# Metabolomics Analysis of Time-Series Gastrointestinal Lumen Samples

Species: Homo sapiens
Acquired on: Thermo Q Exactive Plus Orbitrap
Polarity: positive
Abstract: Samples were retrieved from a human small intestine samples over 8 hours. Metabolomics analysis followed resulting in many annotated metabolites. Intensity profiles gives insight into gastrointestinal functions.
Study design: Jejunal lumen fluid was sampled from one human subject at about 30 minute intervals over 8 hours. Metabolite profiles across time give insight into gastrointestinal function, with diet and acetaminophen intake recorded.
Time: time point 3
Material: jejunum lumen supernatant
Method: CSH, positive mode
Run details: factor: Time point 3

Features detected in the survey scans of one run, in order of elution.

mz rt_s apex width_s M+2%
624.8506 700 1.1e5 12 -
213.1918 700 1.1e5 4 -
214.1451 700 5.2e5 2 -
159.0270 700 1.3e5 3 -
254.2490 701 1.0e5 6 -
301.1485 701 9.9e4 2 -
158.9646 701 5.0e5 203 -
804.5491 701 2.0e5 3 -
378.2994 701 1.2e5 3 -
213.2286 702 2.1e5 5 -
214.9577 702 2.0e5 4 -
198.1775 702 2.7e5 19 -
556.8623 702 2.5e5 37 -
354.8959 703 1.8e5 23 -
214.1183 703 1.6e5 2 -
172.1339 703 1.2e5 11 -
600.8479 703 1.2e5 5 -
880.8336 703 1.1e5 5 -
422.3280 703 1.9e5 5 -
379.9180 703 1.1e5 2 -
220.9353 704 1.5e5 4 -
198.9575 704 1.2e5 9 -
214.1483 705 8.0e5 14 -
214.0361 705 5.6e5 5 -
214.0297 705 4.5e5 4 -
214.0713 705 4.1e5 4 -
218.9206 705 2.7e5 227 -
130.1620 705 2.1e5 5 -
410.8577 705 2.0e5 11 -
942.7372 705 1.4e5 3 -
130.1647 705 1.2e5 2 -
435.3233 705 7.9e5 122 -
1120.9351 705 1.5e5 4 -
128.9539 705 1.1e5 3 -
158.0353 706 1.4e5 8 -
196.1190 706 1.0e5 10 -
243.9425 706 1.4e5 5 -
170.0277 706 1.1e5 7 -
140.9978 706 1.1e5 8 -
481.4004 706 1.2e5 4 -
257.1691 706 1.0e5 8 -
494.4131 707 4.6e5 72 -
315.2112 707 3.0e5 41 -
252.2331 707 1.1e5 1 -
458.4218 707 1.1e5 3 -
391.2560 707 1.6e5 4 -
142.1596 707 1.5e5 2 -
548.4692 707 1.2e5 3 -
1439.3299 708 7.1e5 6 -
385.3804 708 3.6e5 5 -
738.7112 708 1.7e5 5 -
810.7995 708 1.5e5 6 -
232.1150 709 1.1e5 21 -
386.3799 709 2.9e5 2 -
707.6729 710 7.9e5 5 11
181.1765 710 7.5e5 4 -
203.1801 710 7.0e5 4 -
181.4222 710 6.4e5 4 -
189.1644 710 6.4e5 3 -
287.2746 710 5.8e5 5 -
313.2900 710 5.3e5 4 -
159.2604 710 5.1e5 4 -
233.2274 710 5.1e5 3 -
229.1960 710 4.9e5 4 -
215.1802 710 4.5e5 3 -
217.1957 710 4.2e5 4 -
725.7781 710 4.2e5 4 -
745.6288 710 4.1e5 12 -
181.4273 710 4.1e5 4 -
247.2431 710 3.8e5 4 -
205.1958 710 3.4e5 2 -
145.1017 710 3.1e5 4 -
245.2275 710 3.1e5 4 -
358.0851 710 2.7e5 4 -
159.1531 710 2.7e5 4 -
724.3482 710 2.6e5 2 -
159.0416 710 2.5e5 4 -
301.2901 710 2.4e5 3 -
357.8347 710 2.2e5 4 -
149.1330 710 7.3e5 4 -
259.2431 710 5.8e5 3 -
219.2114 710 5.7e5 4 -
273.2588 710 4.7e5 3 -
285.2586 710 3.8e5 4 -
242.1217 710 3.7e5 14 -
163.1486 710 3.6e5 2 -
201.1644 710 3.4e5 4 -
271.2429 710 2.8e5 3 -
261.2590 710 2.7e5 2 -
750.7149 710 2.5e5 4 -
131.0860 710 2.4e5 4 -
173.1333 710 1.6e5 2 -
187.1488 710 1.4e5 3 -
129.0703 710 1.4e5 4 -
121.1015 710 1.1e5 4 -
159.1174 710 3.1e5 4 -
236.1685 711 4.4e5 5 -
371.3170 711 4.4e5 42 -
725.0658 711 2.3e5 3 -
140.9977 711 1.4e5 5 -
299.2745 711 1.3e5 4 -
797.6413 711 1.0e5 4 -
279.1601 711 6.7e5 54 -
780.7619 711 6.2e5 5 -
447.3484 711 5.7e5 53 -
751.7121 711 4.8e5 2 -
133.1016 711 4.6e5 5 -
728.7125 711 4.1e5 4 -
142.9968 711 4.0e5 12 -
737.6983 711 2.6e5 4 -
388.3434 712 1.1e5 8 -
318.2417 713 2.9e5 12 -
372.0481 713 1.5e5 3 -
284.2965 713 1.3e5 2 -
232.1147 713 1.0e5 4 -
214.1095 714 3.9e5 13 -
288.9233 714 2.6e5 4 -
566.8910 714 1.3e5 4 -
556.8623 714 2.5e5 13 -
498.9029 714 2.3e5 12 -
214.0644 714 1.7e5 4 -
366.3747 714 1.7e5 8 -
158.0200 714 1.5e5 4 -
220.9351 714 1.1e5 12 -
438.3500 715 1.9e5 14 -
196.1598 715 1.6e5 4 -
443.4225 715 1.3e5 4 -
469.3303 715 1.2e5 2 -
157.9912 715 1.1e5 22 -
142.0043 715 4.4e5 22 -
429.2416 715 4.1e5 10 -
462.8751 715 1.1e5 8 -
125.1078 715 6.8e5 45 -
608.8791 715 3.6e5 19 -
254.2488 715 1.1e5 4 -
215.0356 716 1.0e5 16 -
194.1180 716 1.3e5 2 -
744.8544 717 1.1e5 2 -
214.0365 717 5.4e5 1 -
187.0582 717 2.2e5 20 -
366.3744 717 2.1e5 19 -
422.3280 717 1.9e5 11 -
237.0767 717 1.8e5 18 -
304.2623 717 1.8e5 8 -
192.1391 717 1.7e5 6 -
624.8502 717 1.1e5 4 -
258.1508 718 1.5e5 5 -
214.0601 718 1.3e5 13 -
732.6723 718 1.3e5 3 -
760.8250 718 1.2e5 4 -
481.2554 718 1.1e5 11 -
214.1457 718 7.9e5 8 -
530.8625 718 2.4e5 14 -
352.2472 718 1.3e5 3 -
356.9108 719 1.1e5 7 -
803.5466 719 1.6e5 4 -
173.0791 719 1.1e5 3 -
196.2197 719 1.1e5 11 -
132.1664 719 1.1e5 3 -
199.1814 719 1.0e5 11 -
430.2451 719 1.3e5 5 -
217.1056 719 1.2e5 8 -
217.0985 719 1.0e5 11 -
151.0971 720 1.8e5 3 -
178.1345 720 1.6e5 7 -
180.1026 720 1.5e5 5 -
214.0362 721 5.8e5 4 -
213.2283 721 2.2e5 10 -
214.9579 721 1.9e5 12 -
252.0468 721 1.3e5 7 -
320.2574 721 5.0e5 20 -
159.0272 721 1.5e5 10 -
676.8668 721 1.5e5 5 -
197.1682 721 1.2e5 14 -
548.8303 721 1.2e5 10 -
214.1502 722 7.4e5 4 -
214.0679 722 2.5e5 13 -
757.6864 722 2.1e5 3 -
752.7310 722 1.4e5 2 -
223.2174 722 9.9e4 13 -
142.0043 723 4.3e5 17 -
159.0271 723 1.8e5 20 -
140.9978 723 1.1e5 6 -
172.1339 723 1.5e5 3 -
334.2367 723 1.4e5 6 -
532.8593 723 1.1e5 4 -
196.1808 724 1.5e5 9 -
198.9575 724 1.2e5 12 -
760.8281 725 2.3e5 2 -
214.0639 725 1.4e5 4 -
590.8178 725 1.0e5 4 -
284.9114 725 2.0e5 9 -
381.2991 725 1.5e5 2 -
140.9977 725 1.4e5 10 -
218.0852 726 2.4e5 11 -
302.1417 726 1.5e5 9 -
170.1181 726 1.5e5 4 -
214.1200 726 1.1e5 2 -
215.1058 726 1.4e5 13 -
214.0544 726 9.9e4 4 -
